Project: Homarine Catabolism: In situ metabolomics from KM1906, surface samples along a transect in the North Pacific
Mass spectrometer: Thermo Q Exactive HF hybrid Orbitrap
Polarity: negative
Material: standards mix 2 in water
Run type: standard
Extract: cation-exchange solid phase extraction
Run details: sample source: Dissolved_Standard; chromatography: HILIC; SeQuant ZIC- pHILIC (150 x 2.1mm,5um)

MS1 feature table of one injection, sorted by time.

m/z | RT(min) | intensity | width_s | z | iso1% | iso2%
215.082 | 3.23 | 8.5e4 | 10 | - | - | -
283.630 | 3.23 | 8.2e4 | 15 | - | - | -
157.011 | 3.23 | 7.8e4 | 5 | - | - | -
122.071 | 3.23 | 7.6e4 | 19 | - | - | -
124.026 | 3.23 | 6.4e4 | 15 | - | - | -
132.037 | 3.25 | 8.4e4 | 15 | - | - | -
83.013 | 3.25 | 6.9e4 | 23 | - | - | -
212.235 | 3.26 | 2.9e5 | 9 | - | - | -
149.059 | 3.26 | 1.8e5 | 26 | - | - | -
163.004 | 3.26 | 1.6e5 | 32 | - | - | -
337.906 | 3.26 | 6.1e4 | 8 | - | - | -
122.966 | 3.26 | 5.4e4 | 18 | - | - | -
100.011 | 3.28 | 8.6e4 | 18 | - | - | -
96.008 | 3.28 | 7.0e4 | 16 | - | - | -
212.016 | 3.29 | 1.6e5 | 10 | - | - | -
334.100 | 3.29 | 8.4e4 | 9 | - | - | -
132.056 | 3.31 | 2.9e5 | 6 | - | - | -
82.040 | 3.31 | 2.7e5 | 5 | - | - | -
123.055 | 3.31 | 1.8e5 | 7 | - | - | -
120.056 | 3.31 | 1.5e5 | 10 | - | - | -
81.045 | 3.31 | 1.4e5 | 12 | - | - | -
86.024 | 3.31 | 1.4e5 | 15 | - | - | -
134.035 | 3.31 | 1.3e5 | 9 | - | - | -
124.049 | 3.31 | 1.1e5 | 6 | - | - | -
273.086 | 3.31 | 9.7e4 | 6 | - | - | -
165.111 | 3.31 | 6.8e4 | 18 | - | - | -
207.990 | 3.32 | 7.8e4 | 7 | - | - | -
171.066 | 3.34 | 1.5e5 | 11 | - | - | -
268.969 | 3.34 | 8.7e4 | 7 | - | - | -
157.011 | 3.36 | 9.4e4 | 26 | - | - | -
211.058 | 3.37 | 2.6e5 | 19 | - | - | -
199.170 | 3.37 | 1.3e5 | 38 | - | - | -
374.114 | 3.37 | 1.2e5 | 14 | - | - | -
212.133 | 3.40 | 1.9e5 | 10 | - | - | -
205.071 | 3.40 | 1.0e5 | 19 | - | - | -
227.052 | 3.41 | 1.2e5 | 27 | - | - | -
286.970 | 3.46 | 2.4e5 | 7 | - | - | -
202.050 | 3.48 | 2.6e5 | 27 | - | - | -
212.017 | 3.48 | 1.8e5 | 66 | - | - | -
206.163 | 3.48 | 8.9e4 | 38 | - | - | -
189.077 | 3.48 | 7.1e4 | 14 | - | - | -
168.049 | 3.49 | 6.9e4 | 11 | - | - | -
109.040 | 3.52 | 3.3e5 | 6 | - | - | -
91.029 | 3.52 | 2.9e5 | 5 | - | - | -
132.056 | 3.52 | 2.7e5 | 6 | - | - | -
63.961 | 3.52 | 7.9e4 | 24 | - | - | -
155.979 | 3.54 | 2.8e5 | 19 | - | - | -
352.057 | 3.54 | 5.6e4 | 13 | - | - | -
227.048 | 3.55 | 1.1e5 | 22 | - | - | -
316.930 | 3.55 | 9.0e4 | 13 | - | - | -
112.984 | 3.55 | 8.3e4 | 8 | - | - | -
304.926 | 3.57 | 3.2e5 | 16 | - | - | -
61.998 | 3.57 | 2.3e5 | 63 | - | - | -
212.240 | 3.57 | 1.7e5 | 9 | - | - | -
61.969 | 3.57 | 9.0e4 | 8 | - | - | -
146.097 | 3.57 | 8.6e4 | 65 | - | - | -
124.050 | 3.57 | 7.8e4 | 15 | - | - | -
326.908 | 3.57 | 7.6e4 | 9 | - | - | -
141.967 | 3.58 | 1.9e5 | 17 | - | - | -
215.082 | 3.58 | 8.1e4 | 15 | - | - | -
91.980 | 3.58 | 5.9e4 | 10 | - | - | -
61.001 | 3.60 | 3.1e5 | 13 | - | - | -
392.911 | 3.60 | 1.5e5 | 18 | - | - | -
212.133 | 3.61 | 1.3e5 | 5 | - | - | -
82.960 | 3.61 | 1.0e5 | 44 | - | - | -
205.071 | 3.61 | 7.4e4 | 11 | - | - | -
77.968 | 3.61 | 6.7e4 | 33 | - | - | -
142.972 | 3.63 | 9.6e4 | 15 | - | - | -
225.946 | 3.64 | 9.4e4 | 22 | - | - | -
334.077 | 3.66 | 7.5e4 | 13 | - | - | -
160.062 | 3.66 | 7.1e4 | 11 | - | - | -
202.943 | 3.67 | 1.3e5 | 26 | - | - | -
118.040 | 3.67 | 5.8e4 | 6 | - | - | -
392.070 | 3.69 | 1.2e5 | 23 | - | - | -
135.043 | 3.69 | 8.9e4 | 29 | - | - | -
131.070 | 3.69 | 6.0e4 | 11 | - | - | -
221.154 | 3.71 | 8.3e4 | 51 | - | - | -
268.915 | 3.71 | 6.5e4 | 15 | - | - | -
136.990 | 3.72 | 1.6e5 | 16 | - | - | -
272.077 | 3.74 | 1.4e5 | 6 | - | - | -
112.984 | 3.75 | 8.8e4 | 17 | - | - | -
168.049 | 3.75 | 8.1e4 | 14 | - | - | -
87.008 | 3.77 | 3.9e4 | 7 | - | - | -
336.899 | 3.80 | 5.5e4 | 10 | - | - | -
78.966 | 3.81 | 6.3e4 | 11 | - | - | -
132.056 | 3.83 | 3.2e5 | 5 | - | - | -
91.029 | 3.83 | 2.4e5 | 9 | - | - | -
145.051 | 3.83 | 2.1e5 | 5 | - | - | -
82.040 | 3.83 | 1.9e5 | 4 | - | - | -
134.035 | 3.83 | 1.8e5 | 6 | - | - | -
82.029 | 3.83 | 1.4e5 | 16 | - | - | -
120.056 | 3.83 | 1.4e5 | 9 | - | - | -
136.051 | 3.83 | 1.2e5 | 11 | - | - | -
173.957 | 3.83 | 1.1e5 | 50 | - | - | -
114.933 | 3.84 | 7.6e4 | 65 | - | - | -
143.070 | 3.84 | 5.6e4 | 8 | - | - | -
124.048 | 3.84 | 3.8e4 | 6 | - | - | -
157.050 | 3.86 | 1.6e5 | 30 | - | - | -
212.130 | 3.86 | 1.5e5 | 10 | - | - | -
239.140 | 3.86 | 1.2e5 | 92 | - | - | -
113.060 | 3.87 | 1.4e5 | 24 | - | - | -
172.994 | 3.87 | 9.5e4 | 12 | - | - | -
151.012 | 3.87 | 8.3e4 | 21 | - | - | -
122.071 | 3.87 | 7.3e4 | 58 | - | - | -
185.045 | 3.89 | 2.1e5 | 33 | - | - | -
174.954 | 3.89 | 8.1e4 | 29 | - | - | -
238.128 | 3.89 | 6.4e4 | 6 | - | - | -
212.240 | 3.90 | 1.1e5 | 21 | - | - | -
258.921 | 3.92 | 1.0e5 | 37 | - | - | -
138.019 | 3.92 | 8.4e4 | 83 | - | - | -
122.966 | 3.93 | 8.7e4 | 31 | - | - | -
97.065 | 3.93 | 8.4e4 | 36 | - | - | -
167.057 | 3.93 | 7.3e4 | 30 | - | - | -
93.017 | 3.93 | 5.1e4 | 8 | - | - | -
234.932 | 3.96 | 8.0e4 | 27 | - | - | -
205.071 | 3.96 | 6.7e4 | 15 | - | - | -
72.992 | 3.96 | 5.0e4 | 8 | - | - | -
141.055 | 3.99 | 9.6e4 | 41 | - | - | -
336.899 | 3.99 | 6.0e4 | 10 | - | - | -
206.046 | 3.99 | 5.6e4 | 6 | - | - | -
195.905 | 4.01 | 8.6e4 | 38 | - | - | -
146.965 | 4.01 | 5.6e4 | 16 | - | - | -
107.035 | 4.04 | 2.2e5 | 7 | - | - | -
123.027 | 4.04 | 1.5e5 | 33 | - | - | -
228.932 | 4.04 | 1.0e5 | 37 | - | - | -
117.018 | 4.04 | 8.6e4 | 57 | - | - | -
95.975 | 4.04 | 5.6e4 | 12 | - | - | -
148.051 | 4.04 | 4.1e4 | 5 | - | - | -
80.916 | 4.06 | 3.4e5 | 33 | - | - | -
109.040 | 4.06 | 2.7e5 | 7 | - | - | -
232.924 | 4.06 | 1.5e5 | 37 | - | - | -
68.013 | 4.06 | 1.1e5 | 5 | - | - | -
65.013 | 4.06 | 8.4e4 | 6 | - | - | -
169.097 | 4.07 | 5.9e4 | 20 | - | - | -
91.980 | 4.07 | 4.5e4 | 7 | - | - | -
194.939 | 4.09 | 1.9e5 | 44 | - | - | -
82.040 | 4.09 | 1.6e5 | 7 | - | - | -
188.939 | 4.09 | 1.4e5 | 25 | - | - | -
310.902 | 4.09 | 6.8e4 | 17 | - | - | -
100.039 | 4.09 | 5.4e4 | 7 | - | - | -
212.133 | 4.10 | 1.3e5 | 16 | - | - | -
205.071 | 4.10 | 5.3e4 | 11 | - | - | -
146.024 | 4.12 | 7.1e4 | 8 | - | - | -
337.906 | 4.12 | 5.5e4 | 13 | - | - | -
206.046 | 4.13 | 8.0e4 | 11 | - | - | -
112.984 | 4.13 | 6.4e4 | 17 | - | - | -
110.975 | 4.15 | 8.9e4 | 20 | - | - | -
227.057 | 4.15 | 6.5e4 | 16 | - | - | -
114.934 | 4.15 | 5.5e4 | 8 | - | - | -
153.981 | 4.15 | 4.8e4 | 9 | - | - | -
78.918 | 4.16 | 2.6e5 | 37 | - | - | -
212.131 | 4.16 | 1.5e5 | 23 | - | - | -
238.127 | 4.16 | 5.5e4 | 7 | - | - | -
150.001 | 4.16 | 4.9e4 | 9 | - | - | -
154.946 | 4.18 | 3.1e5 | 49 | - | - | -
164.020 | 4.18 | 6.3e4 | 16 | - | - | -
168.049 | 4.19 | 7.1e4 | 23 | - | - | -
235.953 | 4.24 | 1.2e5 | 33 | - | - | -
157.011 | 4.24 | 7.8e4 | 16 | - | - | -
162.959 | 4.25 | 1.2e5 | 49 | - | - | -
63.961 | 4.25 | 6.6e4 | 27 | - | - | -
166.957 | 4.25 | 6.3e4 | 5 | - | - | -
143.070 | 4.25 | 4.5e4 | 6 | - | - | -
61.002 | 4.30 | 1.7e5 | 16 | - | - | -
212.240 | 4.31 | 1.1e5 | 7 | - | - | -
123.055 | 4.31 | 6.5e4 | 7 | - | - | -
136.034 | 4.35 | 9.5e4 | 27 | - | - | -
302.066 | 4.35 | 8.9e4 | 16 | - | - | -
82.029 | 4.35 | 8.9e4 | 12 | - | - | -
68.013 | 4.35 | 8.1e4 | 7 | - | - | -
146.024 | 4.35 | 7.3e4 | 16 | - | - | -
117.018 | 4.35 | 5.8e4 | 7 | - | - | -
83.024 | 4.36 | 2.9e5 | 7 | - | - | -
146.097 | 4.36 | 9.1e4 | 46 | - | - | -
234.932 | 4.36 | 7.9e4 | 7 | - | - | -
258.921 | 4.36 | 5.1e4 | 6 | - | - | -
420.116 | 4.38 | 1.0e5 | 16 | - | - | -
135.035 | 4.38 | 8.2e4 | 65 | - | - | -
125.035 | 4.38 | 7.0e4 | 10 | - | - | -
166.956 | 4.38 | 4.4e4 | 4 | - | - | -
328.064 | 4.39 | 1.7e5 | 20 | - | - | -
110.032 | 4.39 | 1.5e5 | 17 | - | - | -
150.001 | 4.39 | 6.9e4 | 15 | - | - | -
61.037 | 4.39 | 6.0e4 | 21 | - | - | -
93.017 | 4.39 | 5.7e4 | 12 | - | - | -
404.033 | 4.44 | 8.6e4 | 28 | - | - | -
114.933 | 4.45 | 7.9e4 | 19 | - | - | -
170.996 | 4.45 | 6.4e4 | 11 | - | - | -
124.023 | 4.45 | 5.3e4 | 11 | - | - | -
288.072 | 4.47 | 2.9e5 | 21 | - | - | -
533.186 | 4.47 | 2.0e5 | 17 | 1 | 38 | -
350.072 | 4.47 | 1.5e5 | 26 | - | - | -
152.011 | 4.48 | 3.4e5 | 25 | - | - | -
329.085 | 4.48 | 3.4e5 | 22 | - | - | -
102.027 | 4.48 | 1.5e5 | 19 | - | - | -
77.968 | 4.48 | 7.2e4 | 20 | - | - | -
135.970 | 4.50 | 1.0e5 | 43 | - | - | -
215.082 | 4.50 | 6.5e4 | 10 | - | - | -
212.131 | 4.51 | 1.4e5 | 10 | - | - | -
206.163 | 4.51 | 7.8e4 | 13 | - | - | -
82.960 | 4.51 | 6.9e4 | 37 | - | - | -
109.040 | 4.53 | 3.3e5 | 8 | - | - | -
92.024 | 4.53 | 2.3e5 | 5 | - | - | -
135.043 | 4.53 | 1.9e5 | 32 | - | - | -
82.040 | 4.53 | 1.6e5 | 9 | - | - | -
227.041 | 4.53 | 9.1e4 | 13 | - | - | -
157.011 | 4.54 | 6.4e4 | 8 | - | - | -
112.984 | 4.54 | 6.3e4 | 14 | - | - | -
61.036 | 4.56 | 8.7e4 | 76 | - | - | -
132.056 | 4.57 | 2.5e5 | 6 | - | - | -
63.961 | 4.57 | 6.5e4 | 10 | - | - | -
114.935 | 4.59 | 6.0e4 | 7 | - | - | -
398.075 | 4.60 | 1.9e5 | 23 | - | - | -
168.049 | 4.60 | 5.3e4 | 8 | - | - | -
129.055 | 4.62 | 1.8e5 | 86 | - | - | -
377.097 | 4.62 | 1.7e5 | 19 | - | - | -
227.202 | 4.62 | 1.1e5 | 51 | - | - | -
122.071 | 4.63 | 6.4e4 | 7 | - | - | -
227.039 | 4.65 | 1.2e5 | 80 | - | - | -
129.091 | 4.65 | 1.0e5 | 19 | - | - | -
372.968 | 4.65 | 9.2e4 | 21 | - | - | -
420.057 | 4.65 | 8.0e4 | 16 | - | - | -
152.038 | 4.66 | 1.6e5 | 24 | - | - | -
212.240 | 4.66 | 1.0e5 | 10 | - | - | -
337.906 | 4.66 | 5.4e4 | 18 | - | - | -
212.017 | 4.70 | 1.4e5 | 22 | - | - | -
128.034 | 4.70 | 6.6e4 | 25 | - | - | -
103.028 | 4.71 | 4.7e4 | 6 | - | - | -
267.093 | 4.73 | 1.0e5 | 28 | - | - | -
360.939 | 4.74 | 1.8e5 | 22 | - | - | -
320.084 | 4.74 | 1.0e5 | 30 | - | - | -
157.011 | 4.74 | 8.0e4 | 11 | - | - | -
386.936 | 4.74 | 6.6e4 | 6 | - | - | -
193.974 | 4.74 | 5.7e4 | 19 | - | - | -
238.127 | 4.74 | 5.6e4 | 6 | - | - | -
208.921 | 4.76 | 1.1e5 | 18 | - | - | -
111.000 | 4.76 | 1.1e5 | 28 | - | - | -
99.008 | 4.76 | 6.7e4 | 14 | - | - | -
206.163 | 4.77 | 9.0e4 | 6 | - | - | -
93.017 | 4.77 | 8.7e4 | 9 | - | - | -
81.952 | 4.77 | 6.3e4 | 15 | - | - | -
77.968 | 4.79 | 5.9e4 | 21 | - | - | -
179.997 | 4.80 | 1.8e5 | 20 | - | - | -
109.995 | 4.80 | 1.6e5 | 17 | - | - | -
117.018 | 4.80 | 7.9e4 | 21 | - | - | -
112.984 | 4.80 | 7.1e4 | 9 | - | - | -
98.024 | 4.82 | 9.1e4 | 34 | - | - | -
103.028 | 4.82 | 6.7e4 | 5 | - | - | -
114.933 | 4.83 | 6.7e4 | 11 | - | - | -
150.001 | 4.85 | 6.9e4 | 9 | - | - | -
168.049 | 4.85 | 4.4e4 | 5 | - | - | -
284.958 | 4.86 | 7.7e4 | 23 | - | - | -
124.022 | 4.88 | 5.0e4 | 10 | - | - | -
249.970 | 4.89 | 8.2e4 | 44 | - | - | -
254.953 | 4.91 | 5.8e4 | 16 | - | - | -
148.988 | 4.92 | 9.6e4 | 30 | - | - | -
123.055 | 4.94 | 7.0e4 | 9 | - | - | -
206.163 | 4.96 | 8.4e4 | 14 | - | - | -
219.175 | 4.99 | 6.9e4 | 9 | - | - | -
144.044 | 5.00 | 7.6e4 | 17 | - | - | -
123.954 | 5.02 | 5.8e4 | 19 | - | - | -
172.040 | 5.03 | 1.4e5 | 25 | - | - | -
255.948 | 5.03 | 8.2e4 | 8 | - | - | -
63.961 | 5.03 | 8.0e4 | 51 | - | - | -
283.630 | 5.03 | 7.9e4 | 13 | - | - | -
299.875 | 5.05 | 1.7e5 | 8 | - | - | -
498.836 | 5.06 | 3.5e5 | 9 | - | - | -
312.871 | 5.06 | 2.7e5 | 10 | - | - | -
281.249 | 5.06 | 1.4e5 | 21 | - | - | -
258.891 | 5.06 | 9.0e4 | 11 | - | - | -
312.077 | 5.06 | 5.9e4 | 8 | - | - | -
102.027 | 5.08 | 3.5e5 | 33 | - | - | -
61.001 | 5.08 | 2.6e5 | 10 | - | - | -
327.907 | 5.08 | 2.3e5 | 8 | - | - | -
126.980 | 5.08 | 8.2e4 | 9 | - | - | -
77.968 | 5.08 | 8.0e4 | 11 | - | - | -
126.829 | 5.09 | 2.1e5 | 6 | - | - | -
378.848 | 5.09 | 1.8e5 | 15 | - | - | -
126.978 | 5.09 | 1.2e5 | 14 | - | - | -
194.939 | 5.09 | 1.2e5 | 19 | - | - | -
215.837 | 5.09 | 9.4e4 | 13 | - | - | -
444.643 | 5.09 | 8.4e4 | 19 | - | - | -
61.036 | 5.09 | 6.2e4 | 16 | - | - | -
74.032 | 5.13 | 2.0e5 | 33 | - | - | -
227.031 | 5.13 | 1.2e5 | 59 | - | - | -
82.960 | 5.13 | 8.1e4 | 15 | - | - | -
227.057 | 5.13 | 7.6e4 | 29 | - | - | -
212.235 | 5.14 | 3.1e5 | 12 | - | - | -
91.029 | 5.14 | 1.7e5 | 8 | - | - | -
124.046 | 5.14 | 5.6e4 | 28 | - | - | -
212.240 | 5.19 | 2.1e5 | 15 | - | - | -
206.163 | 5.20 | 6.8e4 | 6 | - | - | -
211.882 | 5.22 | 2.2e5 | 13 | - | - | -
212.018 | 5.23 | 1.8e5 | 31 | - | - | -
82.040 | 5.23 | 1.4e5 | 13 | - | - | -
227.202 | 5.23 | 1.2e5 | 39 | - | - | -
190.050 | 5.23 | 8.7e4 | 17 | - | - | -
135.970 | 5.23 | 6.9e4 | 5 | - | - | -
91.029 | 5.25 | 2.1e5 | 6 | - | - | -
249.970 | 5.25 | 2.0e5 | 4 | - | - | -
318.737 | 5.25 | 1.3e5 | 10 | - | - | -
140.967 | 5.25 | 1.2e5 | 10 | - | - | -
146.965 | 5.25 | 1.1e5 | 18 | - | - | -
92.024 | 5.25 | 1.1e5 | 12 | - | - | -
221.154 | 5.25 | 8.2e4 | 62 | - | - | -
122.966 | 5.25 | 7.8e4 | 6 | - | - | -
123.055 | 5.25 | 7.4e4 | 9 | - | - | -
215.083 | 5.25 | 7.4e4 | 12 | - | - | -
81.045 | 5.25 | 5.6e4 | 6 | - | - | -
146.097 | 5.28 | 9.3e4 | 47 | - | - | -
71.013 | 5.28 | 8.2e4 | 16 | - | - | -
250.995 | 5.31 | 2.2e5 | 17 | - | - | -
235.953 | 5.34 | 9.7e4 | 19 | - | - | -
103.028 | 5.34 | 8.4e4 | 18 | - | - | -
88.039 | 5.36 | 9.8e4 | 41 | - | - | -
112.984 | 5.36 | 9.3e4 | 21 | - | - | -
128.034 | 5.36 | 7.4e4 | 16 | - | - | -
167.017 | 5.39 | 1.2e5 | 39 | - | - | -
99.008 | 5.39 | 6.7e4 | 6 | - | - | -
123.055 | 5.40 | 1.5e5 | 8 | - | - | -
227.992 | 5.40 | 1.3e5 | 20 | - | - | -
98.024 | 5.40 | 6.2e4 | 4 | - | - | -
355.025 | 5.42 | 2.2e5 | 26 | - | - | -
115.003 | 5.43 | 4.8e4 | 7 | - | - | -
114.934 | 5.43 | 4.6e4 | 10 | - | - | -
339.983 | 5.45 | 1.7e5 | 22 | - | - | -
77.968 | 5.46 | 5.1e4 | 13 | - | - | -
333.043 | 5.54 | 7.9e4 | 17 | - | - | -
71.013 | 5.55 | 9.9e4 | 23 | - | - | -
111.055 | 5.55 | 7.4e4 | 8 | - | - | -
120.056 | 5.57 | 1.0e5 | 11 | - | - | -
94.029 | 5.57 | 9.4e4 | 50 | - | - | -
130.040 | 5.57 | 8.1e4 | 11 | - | - | -
107.035 | 5.58 | 2.6e5 | 7 | - | - | -
91.029 | 5.58 | 2.3e5 | 5 | - | - | -
132.056 | 5.58 | 1.9e5 | 7 | - | - | -
86.024 | 5.58 | 1.9e5 | 4 | - | - | -
131.070 | 5.58 | 1.6e5 | 23 | - | - | -
82.040 | 5.58 | 1.6e5 | 10 | - | - | -
145.051 | 5.58 | 1.3e5 | 5 | - | - | -
65.997 | 5.58 | 1.3e5 | 8 | - | - | -
105.045 | 5.58 | 1.2e5 | 5 | - | - | -
134.035 | 5.58 | 1.2e5 | 14 | - | - | -
68.013 | 5.58 | 1.1e5 | 7 | - | - | -
98.024 | 5.58 | 9.3e4 | 14 | - | - | -
150.066 | 5.58 | 9.3e4 | 5 | - | - | -
133.051 | 5.58 | 9.2e4 | 8 | - | - | -
283.630 | 5.58 | 8.4e4 | 17 | - | - | -
61.998 | 5.60 | 2.6e5 | 140 | - | - | -
123.027 | 5.60 | 1.6e5 | 39 | - | - | -
148.025 | 5.60 | 1.3e5 | 8 | - | - | -
65.013 | 5.60 | 1.1e5 | 12 | - | - | -
93.018 | 5.60 | 1.0e5 | 21 | - | - | -
81.045 | 5.60 | 9.8e4 | 25 | - | - | -
206.163 | 5.60 | 8.8e4 | 14 | - | - | -
91.980 | 5.60 | 6.8e4 | 11 | - | - | -
114.019 | 5.60 | 6.5e4 | 6 | - | - | -
78.966 | 5.60 | 5.8e4 | 6 | - | - | -
148.051 | 5.62 | 8.9e4 | 9 | - | - | -
61.036 | 5.62 | 8.1e4 | 52 | - | - | -
106.980 | 5.63 | 8.9e4 | 33 | - | - | -
460.330 | 5.63 | 6.5e4 | 7 | - | - | -
168.021 | 5.65 | 1.4e5 | 22 | - | - | -
96.984 | 5.65 | 9.9e4 | 33 | - | - | -
138.019 | 5.65 | 8.7e4 | 57 | - | - | -
85.040 | 5.65 | 8.5e4 | 7 | - | - | -
212.236 | 5.66 | 3.0e5 | 5 | - | - | -
212.133 | 5.66 | 1.7e5 | 86 | - | - | -
174.055 | 5.66 | 1.0e5 | 25 | - | - | -
115.003 | 5.68 | 8.4e4 | 16 | - | - | -
212.018 | 5.71 | 1.8e5 | 53 | - | - | -
82.960 | 5.72 | 1.0e5 | 21 | - | - | -
101.060 | 5.74 | 2.0e5 | 35 | - | - | -
212.241 | 5.75 | 2.2e5 | 12 | - | - | -
432.069 | 5.75 | 1.2e5 | 20 | - | - | -
249.970 | 5.75 | 7.5e4 | 23 | - | - | -
110.024 | 5.75 | 7.3e4 | 27 | - | - | -
61.037 | 5.75 | 6.0e4 | 9 | - | - | -
204.088 | 5.77 | 1.2e5 | 47 | - | - | -
88.039 | 5.77 | 9.1e4 | 16 | - | - | -
112.022 | 5.78 | 2.0e5 | 30 | - | - | -
82.029 | 5.78 | 1.2e5 | 19 | - | - | -
437.087 | 5.78 | 8.1e4 | 9 | - | - | -
212.235 | 5.80 | 3.3e5 | 14 | - | - | -
215.082 | 5.80 | 7.7e4 | 8 | - | - | -
454.052 | 5.81 | 8.3e4 | 12 | - | - | -
509.114 | 5.83 | 8.7e4 | 14 | - | - | -
157.011 | 5.83 | 7.2e4 | 6 | - | - | -
487.132 | 5.86 | 2.1e5 | 16 | - | - | -
61.115 | 5.86 | 1.9e5 | 15 | - | - | -
143.070 | 5.86 | 1.3e5 | 34 | - | - | -
137.940 | 5.87 | 1.7e5 | 64 | - | - | -
215.082 | 5.87 | 9.1e4 | 13 | - | - | -
96.984 | 5.87 | 8.7e4 | 45 | - | - | -
117.055 | 5.89 | 2.4e5 | 42 | - | - | -
117.928 | 5.90 | 1.5e5 | 15 | - | - | -
159.066 | 5.90 | 8.5e4 | 35 | - | - | -
168.050 | 5.92 | 8.3e4 | 10 | - | - | -
95.975 | 5.92 | 6.6e4 | 5 | - | - | -
305.037 | 5.93 | 1.7e5 | 24 | - | - | -
